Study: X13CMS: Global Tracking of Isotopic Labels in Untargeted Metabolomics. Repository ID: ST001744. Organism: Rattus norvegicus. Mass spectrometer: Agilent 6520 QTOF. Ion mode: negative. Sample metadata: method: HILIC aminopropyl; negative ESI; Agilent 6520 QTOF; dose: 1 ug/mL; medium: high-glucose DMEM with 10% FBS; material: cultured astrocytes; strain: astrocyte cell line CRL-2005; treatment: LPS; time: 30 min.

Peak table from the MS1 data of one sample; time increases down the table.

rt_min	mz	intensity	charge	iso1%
20.68	705.559	2.8e3	-	-
20.70	821.462	3.5e3	-	-
20.70	734.543	3.2e3	-	-
20.72	790.437	6.6e3	-	-
20.72	800.410	5.2e3	-	-
20.72	705.486	3.2e3	-	-
20.72	850.431	2.5e3	-	-
20.72	967.348	2.3e3	-	-
20.73	736.461	7.0e3	-	-
20.73	707.483	3.9e3	-	-
20.73	883.359	3.4e3	-	-
20.73	911.361	2.5e3	-	-
20.75	852.383	4.1e3	-	-
20.75	651.520	3.5e3	-	-
20.75	709.479	2.9e3	1	68
20.75	250.834	2.4e3	-	-
20.76	566.579	4.8e3	-	-
20.76	824.402	3.8e3	-	-
20.76	675.557	2.7e3	-	-
20.76	974.287	2.4e3	-	-
20.76	966.350	2.2e3	-	-
20.78	798.412	1.1e4	-	-
20.78	621.541	5.0e3	-	-
20.78	789.469	4.8e3	-	-
20.78	706.485	4.1e3	-	-
20.78	766.437	3.9e3	-	-
20.78	708.480	3.8e3	-	-
20.78	910.349	3.3e3	-	-
20.78	764.441	3.2e3	-	-
20.78	784.506	2.3e3	-	-
20.79	678.502	8.9e3	1	44
20.79	793.443	5.0e3	-	-
20.79	646.532	3.6e3	-	-
20.79	825.398	3.6e3	1	72
20.79	800.970	2.3e3	-	-
20.81	648.525	6.6e3	-	-
20.81	854.376	4.3e3	-	-
20.81	968.305	3.8e3	1	68
20.81	884.355	2.9e3	1	73
20.81	914.332	2.6e3	-	-
